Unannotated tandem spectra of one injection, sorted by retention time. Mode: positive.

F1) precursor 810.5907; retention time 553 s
{"productMz": [98.987,114.135,133.086,138.906,184.073,207.997,252.275,274.086,365.235,400.735,577.538,625.524,808.580,810.587], "height": [12,11,10,11,100,15,11,11,10,11,11,11,14,19]}

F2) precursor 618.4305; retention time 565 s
{"productMz": [117.095,141.164,184.086,202.040,252.262,264.271,282.275,390.039,515.925,545.900,604.595,615.582,616.444,616.592], "height": [37,40,39,37,44,100,58,42,37,45,79,43,43,48]}

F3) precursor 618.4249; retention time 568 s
{"productMz": [117.091,135.116,160.120,175.130,264.269,400.254,415.258,434.150,540.016,601.218,603.584,604.607,616.383,616.583], "height": [36,45,43,41,100,37,42,35,59,45,36,71,36,46]}

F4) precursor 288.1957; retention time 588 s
{"productMz": [118.068,134.060,146.060,147.069,173.072,175.062,186.057,187.061,188.070,189.078,200.073,201.075,212.888,288.193], "height": [13,14,32,24,13,74,71,13,54,32,15,13,14,100]}

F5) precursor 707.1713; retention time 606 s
{"productMz": [76.008,99.084,104.110,144.983,184.073,184.894,185.077,216.930,282.162,284.804,299.073,564.511,632.426,707.177], "height": [18,14,14,14,100,16,16,14,17,14,14,16,16,21]}

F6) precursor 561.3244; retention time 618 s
{"productMz": [83.919,91.054,263.169,281.295,282.279,299.308,309.326,310.311,327.338,394.927,515.320,557.357,559.380,559.516], "height": [9,7,8,13,100,29,29,80,19,8,9,8,25,46]}

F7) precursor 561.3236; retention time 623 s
{"productMz": [152.839,163.892,242.846,281.297,282.279,299.306,309.326,310.309,314.274,327.339,515.321,559.382,559.515,561.326], "height": [12,11,9,21,100,24,15,81,9,31,11,16,49,21]}

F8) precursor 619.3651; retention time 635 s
{"productMz": [264.268,265.274,274.932,393.972,415.961,436.065,455.985,477.984,540.005,558.018,559.524,573.358,617.565,619.366], "height": [100,23,17,29,30,17,22,46,54,17,22,21,17,67]}

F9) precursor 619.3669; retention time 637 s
{"productMz": [252.265,264.268,282.278,291.935,311.945,331.950,362.303,393.973,414.982,477.978,540.010,558.016,559.506,619.360], "height": [22,100,18,19,16,16,17,22,16,29,58,16,19,56]}

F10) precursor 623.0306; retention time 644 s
{"productMz": [95.088,168.009,264.266,266.268,282.279,338.339,340.357,396.939,415.968,427.354,477.986,540.003,541.007,623.032], "height": [12,10,100,10,17,10,10,10,11,11,19,12,11,38]}

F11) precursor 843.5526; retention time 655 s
{"productMz": [87.047,117.092,130.114,145.090,200.123,203.126,229.140,233.176,244.160,261.168,619.521,841.098,841.575,843.551], "height": [32,22,19,46,100,46,49,27,19,24,21,20,24,30]}

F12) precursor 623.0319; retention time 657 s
{"productMz": [83.089,204.978,264.268,265.276,266.267,282.277,283.281,393.969,455.986,540.007,558.009,619.358,620.370,623.028], "height": [16,17,100,41,18,26,22,22,24,74,31,18,21,72]}

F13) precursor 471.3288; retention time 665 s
{"productMz": [89.061,111.125,222.122,299.200,323.088,353.261,400.989,413.125,425.330,427.198,465.555,467.999,469.378,471.326], "height": [25,15,19,14,12,15,12,15,13,13,13,12,13,100]}

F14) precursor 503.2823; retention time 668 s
{"productMz": [264.268,265.270,282.275,283.177,299.313,399.237,400.241,457.282,458.278,469.371,500.508,501.335,501.385,503.278], "height": [39,22,23,15,17,25,15,25,21,18,21,22,22,100]}

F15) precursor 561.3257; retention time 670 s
{"productMz": [203.177,282.279,284.155,299.307,308.286,310.306,328.290,457.264,515.317,516.317,559.386,559.454,559.514,561.329], "height": [13,16,14,28,12,15,12,17,14,13,43,13,100,54]}

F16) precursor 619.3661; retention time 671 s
{"productMz": [54.934,107.090,109.110,168.009,178.012,182.966,200.925,259.880,264.269,329.951,361.279,492.889,573.359,619.369], "height": [31,35,43,33,33,37,39,32,54,33,31,36,36,100]}

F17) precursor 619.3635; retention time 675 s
{"productMz": [206.869,264.266,282.280,332.010,352.954,380.305,403.237,413.294,455.991,459.219,540.001,540.041,573.353,619.368], "height": [26,94,42,31,26,21,21,26,21,22,43,30,23,100]}

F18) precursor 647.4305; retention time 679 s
{"productMz": [99.081,155.074,183.170,236.806,242.016,253.272,262.250,264.144,264.268,265.273,282.280,328.078,598.330,630.618], "height": [13,12,11,11,11,10,12,12,100,11,32,9,11,9]}

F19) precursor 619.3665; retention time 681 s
{"productMz": [105.070,168.071,172.032,192.181,227.124,227.205,257.974,264.268,282.274,353.961,540.010,562.446,617.385,619.367], "height": [17,14,21,17,16,17,16,45,19,15,18,14,14,100]}

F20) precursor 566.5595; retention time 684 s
{"productMz": [144.995,196.091,215.165,264.268,265.278,269.022,281.301,282.279,299.306,300.312,309.332,310.313,312.321,327.340], "height": [16,13,13,55,29,13,25,100,17,17,14,30,14,20]}

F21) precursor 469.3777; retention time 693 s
{"productMz": [91.053,185.884,190.970,195.124,212.238,222.973,287.175,305.807,349.193,368.108,374.090,438.717,467.390,469.383], "height": [67,43,74,69,47,36,100,37,73,56,66,78,54,82]}

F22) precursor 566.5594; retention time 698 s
{"productMz": [228.910,264.271,264.302,265.272,282.281,283.285,284.297,299.308,309.323,310.311,311.312,327.342,563.400,564.360], "height": [18,100,16,23,58,38,15,24,24,75,20,26,18,16]}

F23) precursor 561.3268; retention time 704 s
{"productMz": [114.093,158.967,179.107,262.248,264.274,282.273,310.313,435.034,457.280,464.177,515.315,559.385,559.515,561.324], "height": [20,16,19,28,22,17,35,20,20,23,51,100,45,94]}

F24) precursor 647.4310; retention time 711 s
{"productMz": [83.051,123.116,162.995,211.203,242.278,264.267,265.272,282.281,290.293,309.989,317.702,374.238,645.467,647.430], "height": [18,12,12,13,13,100,23,26,13,12,14,13,19,51]}

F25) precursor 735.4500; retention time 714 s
{"productMz": [49.962,92.878,184.076,274.880,289.197,331.942,363.278,442.244,461.285,580.906,597.489,619.526,733.514,735.454], "height": [15,15,100,15,16,15,19,16,16,14,16,23,17,89]}

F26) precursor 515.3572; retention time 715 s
{"productMz": [71.948,172.975,189.017,206.910,229.034,336.813,403.035,426.791,449.763,453.793,460.718,460.974,469.324,515.355], "height": [16,14,15,16,16,17,15,20,22,16,19,14,14,100]}

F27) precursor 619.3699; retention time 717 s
{"productMz": [163.892,188.995,226.957,228.974,245.935,262.254,264.269,269.254,282.276,380.756,540.001,594.898,617.501,619.370], "height": [11,12,10,11,13,10,30,9,19,9,13,11,11,100]}

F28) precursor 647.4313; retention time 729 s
{"productMz": [117.106,136.905,153.126,170.962,175.137,186.122,215.144,264.267,265.274,273.694,282.278,630.615,632.280,647.428], "height": [27,18,20,19,19,21,21,100,22,20,42,23,21,44]}

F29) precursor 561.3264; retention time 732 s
{"productMz": [135.003,206.893,213.243,217.083,264.278,282.286,287.116,515.209,515.321,558.572,559.379,559.476,559.521,561.326], "height": [12,13,18,12,18,12,14,13,16,13,59,12,22,100]}

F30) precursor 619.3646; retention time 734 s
{"productMz": [64.955,92.052,230.238,243.937,252.268,264.266,311.963,339.994,436.979,452.891,540.001,601.041,617.600,619.366], "height": [23,22,20,22,27,58,19,19,21,19,27,22,20,100]}

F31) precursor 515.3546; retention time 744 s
{"productMz": [175.064,204.122,256.262,280.871,320.799,382.802,387.073,411.282,415.804,445.241,473.268,512.509,513.486,515.354], "height": [17,11,12,13,11,17,16,13,21,13,12,13,12,100]}

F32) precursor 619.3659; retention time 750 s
{"productMz": [93.075,126.071,158.962,179.069,216.922,264.267,282.285,330.957,540.006,540.084,558.001,584.527,616.569,619.363], "height": [16,15,12,14,16,24,12,12,17,12,21,13,21,100]}

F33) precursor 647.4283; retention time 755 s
{"productMz": [157.121,158.968,162.050,250.977,253.274,264.269,280.263,282.281,283.283,294.315,308.090,313.708,601.614,647.435], "height": [12,9,10,12,10,100,9,39,16,9,10,10,9,22]}

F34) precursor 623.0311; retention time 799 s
{"productMz": [133.063,283.275,289.931,329.964,332.946,353.945,396.793,413.981,477.990,478.978,540.009,541.021,558.012,623.027], "height": [29,27,31,26,39,25,31,33,37,29,59,43,44,100]}

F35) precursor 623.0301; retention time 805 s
{"productMz": [125.994,157.105,230.896,247.959,329.952,352.937,413.973,415.978,455.983,475.993,477.991,540.005,558.017,623.034], "height": [13,13,13,13,17,18,24,20,18,33,30,87,23,100]}

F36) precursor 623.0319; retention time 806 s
{"productMz": [226.912,309.950,331.956,351.962,387.781,394.990,411.973,415.969,455.987,475.993,477.988,540.007,558.013,623.031], "height": [18,20,43,27,19,19,21,25,32,46,37,100,31,97]}

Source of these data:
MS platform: maXis
Sample: run type: blank
Dataset: CF Strains ASM Media
